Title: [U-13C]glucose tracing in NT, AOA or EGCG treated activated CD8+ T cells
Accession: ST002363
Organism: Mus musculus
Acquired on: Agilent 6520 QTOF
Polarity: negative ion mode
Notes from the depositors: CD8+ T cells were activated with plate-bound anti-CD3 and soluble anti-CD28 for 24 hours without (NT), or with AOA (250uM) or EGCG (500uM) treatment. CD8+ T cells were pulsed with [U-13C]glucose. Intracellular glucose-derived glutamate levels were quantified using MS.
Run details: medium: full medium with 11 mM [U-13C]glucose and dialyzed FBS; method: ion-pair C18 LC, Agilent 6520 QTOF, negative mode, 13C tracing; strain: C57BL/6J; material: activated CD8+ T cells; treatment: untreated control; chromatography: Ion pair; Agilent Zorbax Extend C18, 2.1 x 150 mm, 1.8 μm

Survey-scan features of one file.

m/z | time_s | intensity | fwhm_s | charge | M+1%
501.015 | 196 | 1.4e3 | 24 | - | -
305.012 | 197 | 2.3e3 | 2 | - | -
192.997 | 197 | 2.0e3 | 8 | - | -
345.007 | 197 | 2.0e3 | 2 | - | -
311.003 | 197 | 1.7e3 | 10 | - | -
443.015 | 197 | 1.5e3 | 4 | - | -
220.995 | 197 | 2.1e3 | 6 | - | -
257.000 | 197 | 2.3e3 | 23 | - | -
369.004 | 197 | 2.3e3 | 3 | - | -
251.002 | 197 | 2.2e3 | 16 | - | -
411.009 | 197 | 1.9e3 | 5 | - | -
313.004 | 197 | 1.8e3 | 1 | - | -
249.986 | 197 | 1.4e3 | 5 | - | -
185.003 | 197 | 1.3e3 | 10 | - | -
170.998 | 197 | 1.3e3 | 4 | - | -
303.004 | 197 | 2.0e3 | 5 | - | -
397.011 | 197 | 2.0e3 | 3 | - | -
427.012 | 197 | 1.9e3 | 22 | - | -
459.014 | 197 | 1.6e3 | 11 | - | -
501.013 | 197 | 1.5e3 | 5 | - | -
295.013 | 198 | 2.8e3 | 7 | - | -
319.005 | 198 | 2.6e3 | 22 | - | -
379.002 | 198 | 2.3e3 | 10 | - | -
189.033 | 198 | 2.0e3 | 5 | - | -
311.006 | 198 | 2.0e3 | 5 | - | -
469.010 | 198 | 1.6e3 | 2 | 1 | 32
261.000 | 198 | 1.5e3 | 5 | - | -
209.004 | 198 | 4.3e3 | 81 | - | -
361.000 | 198 | 2.7e3 | 43 | - | -
207.004 | 198 | 2.2e3 | 18 | - | -
433.013 | 198 | 2.2e3 | 15 | - | -
413.009 | 198 | 2.0e3 | 2 | - | -
389.006 | 198 | 2.0e3 | 8 | - | -
255.012 | 198 | 1.8e3 | 13 | - | -
131.035 | 198 | 1.4e3 | 8 | - | -
217.008 | 198 | 1.3e3 | 2 | - | -
229.000 | 198 | 2.2e3 | 6 | - | -
485.011 | 198 | 1.7e3 | 1 | - | -
477.018 | 198 | 1.7e3 | 12 | - | -
517.013 | 198 | 1.3e3 | 9 | 1 | 29
